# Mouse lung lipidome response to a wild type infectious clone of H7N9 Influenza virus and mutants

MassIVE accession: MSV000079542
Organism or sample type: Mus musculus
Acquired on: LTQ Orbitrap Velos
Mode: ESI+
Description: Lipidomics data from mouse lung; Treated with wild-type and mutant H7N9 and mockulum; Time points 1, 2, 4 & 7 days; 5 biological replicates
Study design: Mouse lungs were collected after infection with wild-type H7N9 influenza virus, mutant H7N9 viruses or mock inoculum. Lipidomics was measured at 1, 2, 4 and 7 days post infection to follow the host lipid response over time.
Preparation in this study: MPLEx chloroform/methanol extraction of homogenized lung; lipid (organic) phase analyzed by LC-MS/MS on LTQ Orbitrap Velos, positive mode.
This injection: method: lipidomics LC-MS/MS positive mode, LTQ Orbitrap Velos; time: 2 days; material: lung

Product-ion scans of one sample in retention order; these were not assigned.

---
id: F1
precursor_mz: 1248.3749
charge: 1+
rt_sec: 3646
moz: [280.968, 340.999, 355.049, 371.117, 429.124, 445.261, 503.066, 577.196, 947.348, 1185.217]
i: [457, 398, 853, 172, 1000, 179, 329, 166, 115, 656]

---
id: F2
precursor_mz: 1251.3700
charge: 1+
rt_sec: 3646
moz: [341.040, 342.017, 355.109, 356.007, 429.128, 430.250, 431.184, 504.224, 505.147, 1188.265]
i: [506, 616, 635, 525, 369, 891, 425, 445, 312, 1000]

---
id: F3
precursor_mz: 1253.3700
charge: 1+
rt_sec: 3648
moz: [281.041, 282.966, 326.007, 356.986, 358.123, 431.054, 432.066, 505.134, 506.082, 1190.315]
i: [470, 491, 386, 1000, 475, 497, 459, 801, 607, 592]

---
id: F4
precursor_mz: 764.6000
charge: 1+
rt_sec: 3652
moz: [184.015, 185.003, 186.027, 623.618]
i: [1000, 292, 106, 48]

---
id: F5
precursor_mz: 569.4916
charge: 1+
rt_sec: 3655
moz: [173.086, 191.158, 211.134, 215.121, 267.140, 285.195, 303.187, 524.414, 551.528, 552.424]
i: [79, 168, 81, 377, 1000, 866, 140, 84, 915, 94]

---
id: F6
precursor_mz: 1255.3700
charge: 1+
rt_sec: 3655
moz: [430.232, 432.220, 432.978, 434.184, 448.204, 858.097, 1191.802, 1195.108, 1201.503, 1236.632]
i: [523, 1000, 601, 340, 616, 316, 341, 336, 446, 356]

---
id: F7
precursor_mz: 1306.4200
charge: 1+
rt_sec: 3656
moz: [490.126, 810.947, 974.190, 994.848, 999.774, 1095.388, 1230.972, 1246.474, 1261.649, 1289.258]
i: [697, 443, 524, 434, 1000, 485, 652, 547, 447, 688]

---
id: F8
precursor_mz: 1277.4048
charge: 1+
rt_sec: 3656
moz: [485.028, 1053.347, 1093.264, 1191.062, 1206.418, 1217.977, 1222.744, 1243.241, 1260.643, 1262.171]
i: [558, 661, 654, 735, 703, 770, 548, 551, 822, 1000]

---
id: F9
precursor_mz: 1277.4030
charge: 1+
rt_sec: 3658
moz: [347.911, 838.694, 913.807, 948.082, 993.650, 1032.992, 1215.141, 1216.076, 1243.718, 1260.318]
i: [448, 439, 357, 350, 478, 283, 496, 466, 1000, 760]

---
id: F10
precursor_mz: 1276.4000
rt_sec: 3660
moz: [716.353, 915.769, 922.387, 968.720, 970.107, 1028.124, 1217.414, 1258.076, 1258.985, 1259.758]
i: [299, 438, 414, 898, 362, 299, 911, 239, 1000, 241]

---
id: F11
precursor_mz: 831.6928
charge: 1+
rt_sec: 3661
moz: [184.002, 446.342, 447.354, 771.517, 772.598, 773.567, 787.609, 788.629, 813.713]
i: [1000, 102, 86, 49, 88, 74, 106, 71, 148]

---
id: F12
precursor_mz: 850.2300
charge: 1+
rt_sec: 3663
moz: [184.073, 237.079, 238.080, 239.076, 311.098]
i: [67, 1000, 247, 233, 42]

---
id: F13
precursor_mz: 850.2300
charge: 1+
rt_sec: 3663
moz: [207.020, 237.054, 238.036, 239.073, 311.062, 355.041, 357.060, 371.090, 447.199, 709.658]
i: [79, 1000, 301, 278, 137, 92, 85, 82, 81, 109]

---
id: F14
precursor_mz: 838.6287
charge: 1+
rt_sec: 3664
moz: [183.944, 653.599, 654.581, 655.589, 756.606, 777.628, 778.602, 779.580, 780.594, 791.620]
i: [683, 1000, 136, 60, 66, 90, 975, 393, 58, 63]

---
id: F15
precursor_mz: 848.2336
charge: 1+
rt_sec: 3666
moz: [207.026, 237.048, 311.085, 341.002, 355.051, 371.066, 385.113, 429.102, 445.106, 459.111]
i: [78, 1000, 153, 52, 125, 144, 65, 117, 148, 70]

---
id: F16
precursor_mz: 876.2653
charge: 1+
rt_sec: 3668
moz: [183.957, 311.127, 734.665, 735.708, 799.069, 815.673, 816.656, 817.542, 857.767, 858.633]
i: [107, 70, 1000, 349, 126, 61, 144, 112, 78, 102]

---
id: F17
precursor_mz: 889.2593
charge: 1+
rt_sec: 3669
moz: [184.065, 705.706, 804.389, 807.713, 828.851, 829.637, 830.682, 843.804, 870.892, 871.745]
i: [232, 164, 141, 220, 359, 1000, 499, 180, 309, 362]

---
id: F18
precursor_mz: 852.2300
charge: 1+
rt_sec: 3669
moz: [184.073, 237.079, 238.079, 239.076, 240.077, 241.071, 313.096]
i: [257, 1000, 464, 614, 111, 44, 46]

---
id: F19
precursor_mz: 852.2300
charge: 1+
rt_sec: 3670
moz: [183.978, 237.037, 238.022, 239.007, 240.031, 313.129, 357.085, 710.531, 792.646, 793.705]
i: [128, 1000, 637, 849, 188, 127, 151, 129, 365, 222]

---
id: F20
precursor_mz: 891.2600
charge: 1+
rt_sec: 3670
moz: [183.975, 184.989, 526.506, 604.324, 706.624, 809.894, 829.028, 832.576, 872.750, 873.755]
i: [1000, 81, 102, 131, 122, 80, 82, 128, 103, 163]

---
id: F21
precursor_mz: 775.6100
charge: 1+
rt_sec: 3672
moz: [183.983, 184.962, 633.615, 634.621, 650.625, 651.598, 731.519, 732.537, 757.659]
i: [475, 68, 78, 1000, 73, 112, 76, 112, 70]

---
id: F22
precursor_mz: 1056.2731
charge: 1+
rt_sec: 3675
moz: [267.012, 340.983, 355.126, 356.102, 371.106, 372.197, 429.148, 445.185, 446.191, 519.174]
i: [429, 627, 1000, 502, 895, 414, 584, 703, 507, 415]

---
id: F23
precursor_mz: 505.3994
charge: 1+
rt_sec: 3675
moz: [281.059, 282.050, 283.047, 417.128, 445.505, 447.393, 460.275, 487.456, 488.371, 496.993]
i: [392, 228, 525, 322, 138, 283, 435, 1000, 278, 189]

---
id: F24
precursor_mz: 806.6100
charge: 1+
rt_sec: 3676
moz: [184.024, 361.287, 387.308, 392.292, 415.351, 420.333, 446.354, 665.659, 762.623, 788.670]
i: [225, 121, 338, 313, 147, 1000, 681, 833, 159, 337]

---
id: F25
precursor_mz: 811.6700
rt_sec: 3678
moz: [184.016, 627.623, 628.637, 750.951, 751.629, 752.588, 753.615, 793.734]
i: [1000, 100, 121, 54, 878, 910, 42, 185]

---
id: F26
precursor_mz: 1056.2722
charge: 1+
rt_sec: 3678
moz: [250.928, 266.892, 280.957, 340.957, 355.009, 371.034, 429.013, 445.069, 503.200, 519.144]
i: [136, 260, 319, 358, 1000, 645, 499, 630, 200, 142]

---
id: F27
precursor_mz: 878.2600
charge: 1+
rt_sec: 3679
moz: [163.060, 184.073, 223.061, 237.079, 300.011, 311.098, 452.163, 800.497, 801.509]
i: [42, 677, 43, 1000, 49, 66, 54, 85, 110]

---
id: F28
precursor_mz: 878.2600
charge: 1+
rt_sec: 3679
moz: [237.055, 736.716, 800.572, 801.480, 818.645, 819.711, 828.366, 829.269, 859.613, 860.709]
i: [183, 73, 120, 73, 89, 102, 65, 1000, 260, 168]

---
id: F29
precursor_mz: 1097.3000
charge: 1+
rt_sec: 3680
moz: [472.495, 815.001, 935.723, 937.051, 993.244, 1036.963, 1037.773, 1052.470, 1078.999, 1080.028]
i: [199, 201, 316, 203, 212, 289, 190, 200, 1000, 499]

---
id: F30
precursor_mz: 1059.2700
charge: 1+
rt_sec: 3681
moz: [266.919, 355.098, 356.078, 357.072, 371.098, 372.138, 373.058, 429.159, 446.102, 447.158]
i: [582, 1000, 852, 526, 975, 542, 679, 682, 794, 507]

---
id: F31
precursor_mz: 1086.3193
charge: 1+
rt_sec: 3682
moz: [281.068, 341.031, 355.030, 371.108, 429.169, 503.152, 799.182, 1035.991, 1037.206, 1051.459]
i: [171, 113, 655, 148, 334, 338, 136, 112, 1000, 247]

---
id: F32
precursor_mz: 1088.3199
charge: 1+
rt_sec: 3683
moz: [355.021, 429.152, 430.168, 431.203, 503.097, 504.103, 505.152, 1038.663, 1039.309, 1053.399]
i: [368, 180, 127, 177, 207, 187, 151, 278, 1000, 311]

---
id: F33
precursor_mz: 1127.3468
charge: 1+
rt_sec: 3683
moz: [355.173, 429.304, 498.499, 500.362, 821.849, 869.783, 1020.060, 1038.230, 1067.928, 1070.891]
i: [280, 426, 1000, 274, 319, 305, 367, 287, 438, 274]

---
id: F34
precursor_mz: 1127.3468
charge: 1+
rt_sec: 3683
moz: [498.514, 635.613, 802.655, 873.800, 919.912, 925.781, 964.264, 1109.061, 1109.942, 1118.619]
i: [715, 404, 298, 315, 457, 322, 434, 586, 1000, 622]

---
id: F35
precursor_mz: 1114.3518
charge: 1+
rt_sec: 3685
moz: [281.019, 341.106, 355.115, 356.052, 429.117, 430.136, 503.156, 504.101, 1038.332, 1052.344]
i: [244, 232, 1000, 665, 455, 375, 462, 264, 560, 449]

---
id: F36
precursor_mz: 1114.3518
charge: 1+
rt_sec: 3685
moz: [281.018, 341.030, 355.070, 371.036, 429.040, 445.147, 503.110, 1036.358, 1037.247, 1051.275]
i: [360, 245, 1000, 160, 660, 146, 603, 157, 474, 226]

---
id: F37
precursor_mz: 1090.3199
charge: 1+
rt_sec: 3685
moz: [355.286, 356.106, 357.146, 429.213, 430.227, 431.266, 505.234, 1039.988, 1041.291, 1055.421]
i: [221, 255, 152, 142, 155, 144, 222, 228, 1000, 270]

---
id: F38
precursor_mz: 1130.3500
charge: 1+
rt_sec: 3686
moz: [429.998, 525.980, 533.486, 625.863, 679.711, 683.261, 818.603, 926.865, 1013.054, 1070.823]
i: [660, 526, 370, 669, 445, 435, 384, 427, 354, 1000]

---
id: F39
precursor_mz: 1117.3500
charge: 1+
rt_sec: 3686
moz: [281.037, 355.099, 356.124, 357.099, 429.105, 430.130, 431.112, 505.217, 1040.429, 1054.486]
i: [335, 1000, 346, 743, 315, 347, 482, 342, 854, 461]

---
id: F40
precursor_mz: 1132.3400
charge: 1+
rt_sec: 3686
moz: [432.050, 585.394, 646.837, 835.660, 893.148, 954.056, 1027.280, 1055.800, 1073.972, 1115.138]
i: [613, 670, 816, 953, 686, 641, 757, 605, 752, 1000]

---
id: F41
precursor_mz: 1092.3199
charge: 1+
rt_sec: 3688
moz: [357.077, 358.131, 430.233, 431.211, 432.136, 506.279, 579.001, 1042.615, 1043.365, 1057.268]
i: [202, 134, 155, 150, 122, 147, 112, 355, 1000, 397]

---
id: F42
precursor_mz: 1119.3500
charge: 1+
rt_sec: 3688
moz: [282.077, 355.060, 356.008, 357.168, 358.070, 430.175, 505.926, 614.626, 632.644, 1042.415]
i: [281, 429, 354, 401, 360, 302, 544, 417, 363, 1000]

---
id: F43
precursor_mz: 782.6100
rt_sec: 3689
moz: [364.279, 390.333, 391.357, 392.334, 393.329, 420.339, 601.698, 641.641, 723.562, 764.685]
i: [93, 99, 121, 339, 86, 70, 92, 1000, 155, 108]

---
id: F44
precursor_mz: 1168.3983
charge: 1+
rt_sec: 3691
moz: [587.384, 642.514, 876.238, 958.038, 1079.404, 1109.990, 1120.428, 1141.470, 1151.225, 1152.037]
i: [400, 290, 400, 514, 277, 413, 285, 384, 446, 1000]

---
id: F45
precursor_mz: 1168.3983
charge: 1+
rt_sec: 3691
moz: [436.657, 548.408, 609.066, 784.951, 891.536, 912.810, 986.708, 1008.926, 1037.168, 1150.259]
i: [804, 405, 711, 651, 412, 398, 511, 526, 411, 1000]

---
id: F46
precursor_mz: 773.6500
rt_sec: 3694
moz: [184.036, 632.652, 755.679]
i: [1000, 140, 138]

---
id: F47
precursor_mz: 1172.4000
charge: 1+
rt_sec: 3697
moz: [700.309, 748.443, 776.703, 820.160, 837.806, 844.815, 1043.653, 1098.265, 1112.384, 1155.205]
i: [508, 427, 429, 641, 832, 577, 843, 429, 1000, 755]

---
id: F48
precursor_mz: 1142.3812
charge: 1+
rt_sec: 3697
moz: [429.110, 581.425, 637.041, 869.156, 935.057, 991.031, 1069.216, 1095.731, 1098.216, 1124.419]
i: [269, 213, 361, 217, 364, 225, 288, 262, 291, 1000]

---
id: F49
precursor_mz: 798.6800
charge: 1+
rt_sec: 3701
moz: [184.028, 615.723, 618.708, 636.781, 657.657, 739.661, 740.645, 755.672, 780.730]
i: [556, 98, 102, 64, 1000, 357, 88, 127, 969]

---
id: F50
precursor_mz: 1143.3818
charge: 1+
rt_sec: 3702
moz: [281.210, 355.138, 810.941, 905.274, 982.831, 986.869, 1081.872, 1084.102, 1125.964, 1127.046]
i: [504, 450, 478, 593, 490, 414, 736, 482, 1000, 505]

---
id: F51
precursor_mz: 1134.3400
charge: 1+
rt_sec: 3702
moz: [629.755, 631.846, 647.707, 809.924, 820.617, 829.363, 1075.748, 1093.391, 1116.041, 1117.114]
i: [950, 828, 809, 503, 434, 492, 413, 566, 510, 1000]

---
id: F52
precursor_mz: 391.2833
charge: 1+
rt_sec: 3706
moz: [71.093, 113.031, 148.947, 166.932, 260.978, 279.097, 294.367, 373.281]
i: [129, 360, 997, 235, 244, 1000, 54, 109]

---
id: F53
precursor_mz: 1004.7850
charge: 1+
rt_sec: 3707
moz: [601.643, 624.569, 675.326, 723.684, 757.321, 836.495, 941.900, 968.900, 969.898, 986.922]
i: [184, 183, 180, 356, 187, 177, 166, 233, 167, 1000]

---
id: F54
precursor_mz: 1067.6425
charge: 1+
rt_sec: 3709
moz: [787.330, 843.394, 899.456, 955.519, 1011.580]
i: [220, 955, 1000, 835, 125]

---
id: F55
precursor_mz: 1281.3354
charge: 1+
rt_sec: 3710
moz: [355.069, 356.170, 431.249, 491.212, 563.140, 565.170, 637.132, 639.206, 713.298, 1247.233]
i: [337, 565, 355, 426, 344, 604, 1000, 715, 736, 982]

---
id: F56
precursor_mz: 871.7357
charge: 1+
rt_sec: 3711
moz: [615.540, 686.650, 688.590, 731.614, 811.736, 812.633, 813.698, 828.590, 829.615, 853.832]
i: [116, 391, 551, 883, 366, 1000, 204, 115, 877, 705]

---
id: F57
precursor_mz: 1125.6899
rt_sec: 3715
moz: [869.740, 997.818, 1011.331, 1065.857, 1067.737, 1089.036, 1090.171, 1107.132, 1108.003, 1108.949]
i: [106, 82, 97, 179, 1000, 96, 107, 151, 110, 94]

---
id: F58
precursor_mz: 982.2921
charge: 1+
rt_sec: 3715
moz: [281.052, 340.948, 355.102, 371.082, 429.042, 445.145, 503.135, 835.747, 836.818, 964.995]
i: [456, 380, 857, 1000, 569, 762, 286, 409, 669, 313]

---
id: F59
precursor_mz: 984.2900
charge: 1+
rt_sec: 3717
moz: [281.115, 341.077, 355.054, 357.094, 371.094, 371.986, 429.051, 445.060, 446.193, 965.911]
i: [418, 574, 690, 450, 1000, 450, 548, 851, 445, 473]

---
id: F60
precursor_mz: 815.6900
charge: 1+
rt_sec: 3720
moz: [184.012, 184.997, 186.008, 796.667, 797.739]
i: [1000, 217, 52, 85, 169]
